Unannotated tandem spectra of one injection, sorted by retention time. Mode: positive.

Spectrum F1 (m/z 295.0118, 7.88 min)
277.1701(1.00)
179.1400(0.25)
245.1035(0.20)
278.1645(0.16)
276.1697(0.12)
279.2402(0.11)
259.2032(0.08)
168.1674(0.05)
241.1758(0.05)
275.1027(0.05)
180.1245(0.04)
156.0735(0.04)
235.0270(0.03)
258.1763(0.03)
231.1425(0.03)
167.1431(0.03)
151.1925(0.03)
194.0138(0.02)
261.2485(0.02)
227.2380(0.02)
173.0719(0.02)
196.0051(0.02)
193.0672(0.02)
257.0852(0.02)
243.2694(0.02)
189.1084(0.02)

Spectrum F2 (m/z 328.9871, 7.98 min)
285.1250(1.00)
311.1270(0.21)
286.0920(0.13)
312.0186(0.04)
257.1339(0.04)
236.9669(0.02)

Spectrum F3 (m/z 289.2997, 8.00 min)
177.0529(1.00)
261.1198(0.79)
271.0889(0.63)
272.1265(0.18)
113.0651(0.16)
178.1547(0.11)
227.0957(0.10)
243.1094(0.09)
149.1323(0.08)
215.1079(0.08)
262.1434(0.06)
246.1859(0.06)
121.0701(0.05)
253.1015(0.04)
209.0606(0.04)
229.9910(0.03)
159.0303(0.03)
244.1544(0.03)
135.0838(0.03)
245.0035(0.02)
187.0952(0.02)
109.0885(0.02)
211.0891(0.02)
247.9917(0.02)
233.0491(0.02)
214.8343(0.02)
247.1984(0.02)

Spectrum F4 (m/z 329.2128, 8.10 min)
285.1085(1.00)
311.1116(0.24)
286.0289(0.07)
310.1313(0.06)
312.0880(0.05)
283.1984(0.04)
257.1588(0.04)
284.1683(0.03)
294.3291(0.03)
287.0459(0.03)
266.2093(0.03)
177.1193(0.03)
156.0862(0.03)
247.9974(0.03)
215.2095(0.03)
313.1201(0.02)
198.1159(0.02)
309.2215(0.02)
196.1107(0.02)
241.1689(0.02)
255.1246(0.02)

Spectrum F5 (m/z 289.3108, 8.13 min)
177.0767(1.00)
271.0778(0.86)
270.1696(0.65)
261.1660(0.52)
260.1082(0.33)
231.0759(0.22)
106.0926(0.22)
272.1625(0.15)
262.1707(0.13)
259.0221(0.13)
219.0755(0.12)
242.0920(0.12)
191.0225(0.12)
233.0551(0.11)
246.1093(0.11)
230.0591(0.11)
178.0791(0.10)
248.9867(0.10)
201.0914(0.10)
215.0874(0.09)
248.8104(0.09)
151.1468(0.09)
183.1602(0.09)
208.1781(0.09)
225.0218(0.09)
267.9272(0.09)
253.0277(0.08)
165.0385(0.08)
286.9608(0.08)
207.0796(0.08)
206.1229(0.08)
248.2408(0.07)
216.9693(0.07)
139.1706(0.07)
263.2771(0.06)

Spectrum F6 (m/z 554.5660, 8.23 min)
536.2932(1.00)
518.2621(0.54)
537.2574(0.45)
447.2168(0.36)
510.2992(0.36)
519.2753(0.20)
511.2943(0.20)
421.2796(0.19)
538.2354(0.17)
508.2468(0.15)
492.2792(0.12)
400.2293(0.11)
393.1412(0.11)
493.2979(0.10)
384.2570(0.10)
465.1543(0.09)
271.1429(0.09)
448.1909(0.08)
535.2246(0.08)
512.2820(0.08)
490.3122(0.07)
272.1399(0.07)
382.1244(0.07)
526.2713(0.07)
429.2020(0.06)
520.2552(0.06)
289.1991(0.06)
318.2277(0.06)
403.2421(0.06)
500.2727(0.06)
319.1282(0.05)
492.4799(0.05)
250.1582(0.05)
386.1659(0.04)
229.1160(0.04)
491.2699(0.04)

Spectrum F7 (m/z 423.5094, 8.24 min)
405.2218(1.00)
227.1303(0.36)
265.1481(0.30)
406.1993(0.23)
283.1443(0.18)
407.2258(0.17)
387.1508(0.17)
382.0500(0.13)
404.1949(0.12)
353.1632(0.11)
364.1102(0.10)
263.1487(0.09)
177.1267(0.08)
307.1229(0.08)
323.1277(0.08)
243.0986(0.08)
325.1208(0.07)
335.1074(0.07)
351.0793(0.07)
395.2263(0.07)
363.2493(0.06)
377.2257(0.06)
266.1483(0.06)
293.2282(0.06)
199.0127(0.06)
247.1262(0.06)
271.0880(0.05)
213.1568(0.05)
259.0456(0.05)
317.1827(0.05)
393.2534(0.05)
379.1220(0.05)
279.0279(0.05)
289.0658(0.04)
319.3387(0.04)
245.1242(0.04)

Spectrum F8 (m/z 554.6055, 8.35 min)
536.2512(1.00)
537.2207(0.52)
518.2770(0.31)
265.0825(0.29)
535.2596(0.24)
319.1570(0.23)
447.1969(0.21)
510.2365(0.16)
538.2006(0.15)
519.2383(0.14)
492.3000(0.12)
383.1506(0.12)
511.2884(0.10)
247.0415(0.10)
421.2398(0.09)
382.1859(0.08)
448.1577(0.08)
299.1865(0.08)
318.2511(0.07)
291.1584(0.07)
419.2195(0.06)
400.2346(0.06)
395.9727(0.06)
401.2772(0.06)
439.1758(0.05)
229.0651(0.05)
493.0848(0.05)
273.1021(0.04)
423.6974(0.04)
289.2000(0.04)
288.1068(0.04)
393.1857(0.04)
483.2351(0.04)
500.2840(0.04)
178.0669(0.04)
266.0392(0.04)

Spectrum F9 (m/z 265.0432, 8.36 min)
247.1354(1.00)
245.1496(0.31)
193.1261(0.27)
165.1294(0.24)
177.0985(0.21)
248.1761(0.12)
149.0988(0.08)
219.1530(0.08)
135.0982(0.07)
246.1755(0.07)
151.1158(0.06)
195.0784(0.06)
175.1220(0.04)
229.1640(0.04)
137.1161(0.03)
194.0880(0.03)
237.1605(0.03)
109.1245(0.02)
121.1223(0.02)
205.1727(0.02)
191.0361(0.02)
166.0628(0.02)
133.1434(0.02)

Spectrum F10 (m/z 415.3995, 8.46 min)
119.1150(1.00)
295.0547(0.46)
133.0879(0.19)
397.1350(0.16)
277.0645(0.10)
120.1467(0.10)
279.0725(0.08)
127.1150(0.08)
259.0623(0.07)
247.0187(0.07)
296.0820(0.06)
151.0531(0.05)
117.1406(0.05)
398.1629(0.04)
278.1050(0.03)
217.0954(0.03)
145.0316(0.02)
115.0895(0.02)
251.1306(0.02)
294.7169(0.02)

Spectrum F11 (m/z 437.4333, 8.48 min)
303.0552(1.00)
304.0800(0.14)
313.1129(0.12)
418.0827(0.10)
243.0186(0.07)
377.3287(0.06)
407.0792(0.06)
417.1901(0.06)
421.1851(0.05)
367.1085(0.05)
408.0911(0.05)
420.1894(0.04)
229.0167(0.04)
259.1577(0.04)
349.1502(0.03)
419.1478(0.03)
189.0735(0.03)
391.1571(0.03)
371.7094(0.03)
233.1081(0.03)
281.0932(0.03)
201.0770(0.03)
231.1522(0.02)
340.7755(0.02)
299.9243(0.02)
401.0995(0.02)
321.3323(0.02)
393.1895(0.02)
405.2718(0.02)

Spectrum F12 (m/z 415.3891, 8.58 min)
119.1579(1.00)
295.0790(0.37)
397.1863(0.17)
133.0769(0.15)
277.0368(0.11)
127.0299(0.11)
303.0442(0.08)
120.1347(0.08)
247.0869(0.08)
117.1222(0.07)
279.0906(0.06)
398.0845(0.05)
151.0389(0.04)
259.0701(0.04)
251.0652(0.04)
296.0696(0.03)
115.0466(0.02)
387.1784(0.02)

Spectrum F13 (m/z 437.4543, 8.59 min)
303.0522(1.00)
421.1991(0.29)
419.2323(0.20)
243.0980(0.19)
304.0183(0.15)
284.1284(0.12)
393.0938(0.11)
173.0686(0.09)
420.1908(0.09)
418.2934(0.07)
401.2216(0.07)
391.1714(0.07)
283.2541(0.07)
403.1803(0.06)
377.1953(0.05)
357.1264(0.05)
321.0227(0.05)
199.1027(0.04)
385.2361(0.04)
175.1135(0.04)
395.1814(0.04)
295.2068(0.04)
349.3051(0.04)
159.1343(0.04)
407.0712(0.04)
245.0428(0.04)
291.1119(0.03)
394.1577(0.03)
407.3928(0.03)
251.0728(0.03)
261.1752(0.03)
396.9980(0.03)
268.0841(0.03)
157.1347(0.03)
373.2407(0.03)
408.0778(0.03)

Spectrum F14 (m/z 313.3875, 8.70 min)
205.0019(1.00)
295.2229(0.49)
296.2472(0.40)
232.0094(0.34)
223.0255(0.18)
155.0671(0.15)
285.0704(0.11)
296.9294(0.10)
199.0470(0.09)
277.2622(0.09)
294.8018(0.09)
147.1781(0.08)
266.9997(0.08)
302.9907(0.08)
138.9590(0.07)
279.3000(0.07)
204.1156(0.06)
244.0532(0.06)
225.2402(0.06)
170.0844(0.06)
261.0369(0.06)
169.0983(0.06)
186.1381(0.05)
205.9827(0.05)
245.1474(0.05)
180.1466(0.05)
153.1152(0.04)
228.9591(0.04)
230.0217(0.04)
282.2093(0.04)
156.9282(0.04)
286.0219(0.04)
270.0849(0.03)
231.0956(0.03)
302.2408(0.03)
297.2275(0.03)

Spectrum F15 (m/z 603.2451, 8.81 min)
313.1237(1.00)
314.1393(0.16)
586.2819(0.13)
584.2886(0.12)
585.2294(0.11)
573.2356(0.07)
567.2557(0.07)
292.1428(0.05)
568.0799(0.04)
587.3356(0.04)
561.1259(0.04)
584.8850(0.04)
575.3015(0.04)
566.1436(0.04)
468.1570(0.03)
586.9865(0.03)
315.0867(0.03)
467.1220(0.03)
342.1998(0.03)
397.2165(0.03)
470.6806(0.03)
593.6494(0.02)
273.9753(0.02)
394.2115(0.02)
595.7069(0.02)
529.1230(0.02)
492.1278(0.02)
539.1437(0.02)
469.0055(0.02)
560.0911(0.02)
556.1154(0.02)
339.2489(0.02)
518.2783(0.02)
432.2883(0.02)

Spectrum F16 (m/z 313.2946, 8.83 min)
296.2377(1.00)
294.1609(0.83)
204.9624(0.61)
277.1349(0.32)
295.2113(0.24)
293.2286(0.21)
279.1821(0.20)
169.1279(0.14)
124.9426(0.12)
269.2250(0.11)
232.0614(0.10)
287.3356(0.09)
233.2332(0.07)
172.1534(0.07)
276.1982(0.07)
294.8039(0.07)
278.2094(0.07)
217.0843(0.06)
237.8970(0.06)
259.2643(0.06)
302.1004(0.06)
296.9243(0.06)
267.9284(0.06)
200.1646(0.06)
151.1466(0.05)
241.2420(0.05)
227.1105(0.05)
149.0752(0.05)
208.2076(0.05)
189.0800(0.05)
271.0842(0.05)
199.0975(0.04)

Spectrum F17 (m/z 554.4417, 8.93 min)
536.2566(1.00)
447.2202(0.74)
518.2430(0.65)
404.2227(0.58)
537.2515(0.50)
519.2623(0.31)
465.2158(0.20)
448.2065(0.20)
384.2433(0.18)
405.2072(0.17)
490.2950(0.14)
511.1601(0.13)
483.2190(0.13)
500.2097(0.11)
386.1876(0.10)
393.1419(0.10)
512.1795(0.10)
429.2870(0.09)
382.2753(0.08)
400.2090(0.08)
421.3325(0.08)
520.2643(0.07)
318.2051(0.07)
368.1823(0.07)
510.2803(0.07)
535.2031(0.07)
419.2069(0.07)
538.2297(0.07)
492.2973(0.06)
466.2218(0.06)
501.1916(0.06)
313.0930(0.06)
385.3004(0.04)
331.2030(0.04)
319.1194(0.04)
177.1467(0.04)

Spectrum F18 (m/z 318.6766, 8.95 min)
300.2145(1.00)
282.2124(0.28)
299.1006(0.18)
219.0411(0.11)
264.3296(0.10)
272.9641(0.09)
265.1965(0.08)
263.1312(0.08)
313.1469(0.07)
283.2025(0.06)
301.1555(0.06)
259.1125(0.06)
281.0891(0.06)
274.0672(0.06)
233.1778(0.05)
225.1405(0.05)
290.0680(0.05)
272.0850(0.05)
257.0561(0.05)
270.3002(0.05)
260.1524(0.05)
253.9897(0.05)
255.0131(0.04)
302.9796(0.04)
276.0537(0.04)

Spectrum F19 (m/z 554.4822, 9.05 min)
536.2652(1.00)
535.2208(0.63)
537.2284(0.62)
318.2057(0.59)
447.2183(0.54)
518.2943(0.54)
511.1370(0.48)
404.2085(0.31)
538.1349(0.27)
519.2900(0.23)
313.1660(0.21)
510.2668(0.20)
466.2062(0.20)
520.2465(0.20)
405.2322(0.19)
319.1780(0.17)
320.2251(0.14)
465.1451(0.13)
517.2345(0.13)
493.2085(0.12)
429.1918(0.12)
447.3473(0.11)
193.0510(0.11)
524.3766(0.11)
479.1939(0.10)
386.0895(0.10)
483.2136(0.10)
246.9456(0.10)
490.2059(0.10)
455.0644(0.09)
512.0852(0.09)
492.2294(0.09)
512.2458(0.08)
456.2152(0.08)
265.0803(0.08)
384.2613(0.08)

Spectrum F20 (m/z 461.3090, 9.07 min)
443.2163(1.00)
442.2287(0.44)
444.2614(0.32)
425.2465(0.23)
426.2691(0.14)
445.2684(0.12)
441.2936(0.11)
441.9180(0.11)
383.0559(0.11)
416.1521(0.11)
319.1652(0.10)
285.1282(0.09)
418.0505(0.08)
415.1510(0.08)
440.1337(0.08)
427.2192(0.07)
379.2655(0.07)
245.2249(0.07)
207.1006(0.07)
407.1159(0.06)
407.2943(0.06)
417.0377(0.06)
362.9222(0.05)
438.6579(0.05)
449.8698(0.05)
289.1362(0.05)
305.1003(0.05)
433.2345(0.05)
437.3401(0.05)
418.9122(0.05)
442.7839(0.04)
267.1929(0.04)
304.2228(0.04)
431.4039(0.04)
454.1468(0.04)
426.9053(0.04)

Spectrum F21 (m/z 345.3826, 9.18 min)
313.0908(1.00)
301.1524(0.33)
259.0582(0.22)
314.1073(0.19)
264.0450(0.15)
327.1102(0.13)
295.1050(0.09)
269.1141(0.09)
302.1016(0.06)
260.1014(0.04)
270.0931(0.03)
198.9536(0.03)
296.0720(0.03)
303.1744(0.02)

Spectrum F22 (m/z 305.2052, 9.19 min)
205.0901(1.00)
127.1119(0.82)
235.0608(0.75)
223.0591(0.56)
273.1066(0.33)
177.1022(0.22)
203.1158(0.13)
287.1636(0.11)
245.1369(0.08)
277.1540(0.07)
187.0979(0.04)
135.0842(0.04)
159.0880(0.04)
206.0535(0.04)
149.1485(0.04)
224.0600(0.03)
221.1339(0.03)
255.0318(0.03)

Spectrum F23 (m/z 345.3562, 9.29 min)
313.0870(1.00)
301.1283(0.60)
314.1402(0.19)
327.1321(0.19)
259.0178(0.15)
295.1291(0.14)
302.2121(0.09)
269.0090(0.09)
264.0754(0.06)
269.1817(0.06)
198.9584(0.05)
273.2002(0.04)
296.0699(0.02)
229.0842(0.02)
244.9361(0.02)
231.0839(0.02)

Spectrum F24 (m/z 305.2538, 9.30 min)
235.0771(1.00)
127.1187(0.96)
205.0751(0.74)
223.0456(0.46)
287.0989(0.28)
273.1438(0.25)
177.1374(0.12)
203.1326(0.11)
128.1125(0.07)
135.1024(0.07)
149.0676(0.06)
206.0836(0.06)
245.1149(0.06)
223.9105(0.05)
274.1924(0.05)
277.2368(0.05)
109.1164(0.05)
236.0104(0.04)
187.1062(0.04)
217.1799(0.04)
151.0087(0.03)
178.2152(0.03)
220.9698(0.03)
285.1967(0.03)
288.1366(0.03)
101.0914(0.02)
246.0838(0.02)
204.1118(0.02)
263.1296(0.02)
224.9360(0.02)

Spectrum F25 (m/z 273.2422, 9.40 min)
231.0973(1.00)
177.1030(0.76)
245.1268(0.65)
255.0988(0.56)
109.1265(0.51)
183.1034(0.19)
219.1093(0.18)
203.0648(0.18)
227.1546(0.17)
149.0633(0.16)
246.1026(0.13)
213.0202(0.12)
151.1161(0.12)
256.1523(0.10)
159.0573(0.10)
217.0848(0.10)
191.1564(0.10)
187.0558(0.09)
232.0805(0.09)
178.0798(0.08)
165.0294(0.08)
175.0869(0.08)
189.0298(0.07)
123.1371(0.06)
185.1265(0.06)
195.0649(0.05)
221.0113(0.05)
139.0498(0.04)
157.1919(0.04)
179.1581(0.04)
237.1415(0.03)
173.0965(0.03)
199.0392(0.03)
136.1460(0.03)
215.1469(0.03)
200.1446(0.03)

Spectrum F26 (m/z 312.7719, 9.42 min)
231.9791(1.00)
295.0878(0.94)
293.1168(0.63)
243.9671(0.51)
296.2031(0.50)
302.9912(0.43)
267.1199(0.35)
294.0001(0.33)
230.0567(0.29)
268.2987(0.28)
212.9853(0.22)
294.2528(0.20)
232.2428(0.18)
264.0540(0.18)
258.0861(0.17)
269.0883(0.17)
229.8462(0.16)
227.0218(0.16)
199.1066(0.15)
257.2719(0.13)
231.0378(0.11)
260.9286(0.09)
275.0839(0.09)
233.0222(0.08)
269.7076(0.07)
173.1153(0.06)
226.1541(0.06)
202.9894(0.06)
223.0515(0.06)
186.9582(0.06)
276.2074(0.05)
283.1758(0.04)
100.0817(0.04)
238.3025(0.04)
194.9888(0.04)
166.9897(0.03)

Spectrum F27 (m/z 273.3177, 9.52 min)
231.0923(1.00)
177.0811(0.78)
245.0989(0.73)
255.1124(0.66)
109.1214(0.63)
203.0747(0.48)
227.1494(0.19)
213.0939(0.16)
219.0748(0.13)
149.1091(0.13)
191.1048(0.12)
183.0845(0.12)
221.0425(0.12)
232.0937(0.11)
217.1250(0.10)
246.1142(0.10)
165.1110(0.09)
256.1396(0.08)
189.1078(0.08)
159.1234(0.08)
185.1057(0.07)
178.1068(0.07)
151.0804(0.07)
175.0826(0.07)
173.0978(0.06)
187.1252(0.06)
199.1086(0.06)
205.0347(0.05)
195.1115(0.05)
123.1175(0.05)
145.0984(0.04)
107.1473(0.04)
215.0599(0.03)
204.0270(0.03)
254.2770(0.03)
179.0880(0.03)

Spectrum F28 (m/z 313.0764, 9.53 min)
293.1618(1.00)
295.0978(0.33)
269.1683(0.31)
296.1871(0.25)
244.0060(0.24)
277.1477(0.20)
199.0327(0.19)
275.2437(0.16)
232.0722(0.16)
230.0419(0.13)
213.1012(0.09)
294.1549(0.09)
184.0918(0.08)
125.0845(0.07)
289.8343(0.07)
245.0218(0.05)
271.1157(0.05)
171.9761(0.05)
189.1070(0.05)
209.0273(0.05)
269.2287(0.05)
283.0218(0.05)
295.8354(0.05)
268.1170(0.04)
206.1154(0.04)
310.9281(0.04)
240.3027(0.04)
237.0535(0.04)
185.2405(0.03)
156.0531(0.03)
296.9593(0.03)
211.0849(0.03)
187.0529(0.03)
276.2031(0.03)

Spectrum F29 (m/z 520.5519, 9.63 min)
502.2667(1.00)
184.0624(0.22)
503.2479(0.18)
504.2309(0.09)
464.1603(0.09)

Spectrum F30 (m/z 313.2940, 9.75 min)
232.0396(1.00)
233.0257(0.13)
293.1253(0.12)
294.0737(0.09)
275.1668(0.06)
158.9906(0.05)
269.0184(0.04)
295.0087(0.04)
295.2634(0.04)
279.1235(0.04)
271.0843(0.04)
269.1826(0.04)
270.0721(0.04)
254.3031(0.03)
281.0219(0.03)
127.0875(0.03)
242.9587(0.02)

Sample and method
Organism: Fungi
Mass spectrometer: amaZon X
Preparation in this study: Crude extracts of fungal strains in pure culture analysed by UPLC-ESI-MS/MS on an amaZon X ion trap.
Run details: setting: root endosphere isolate; material: crude extract of pure fungal culture; method: UPLC-ESI-MS/MS, amaZon X
Title: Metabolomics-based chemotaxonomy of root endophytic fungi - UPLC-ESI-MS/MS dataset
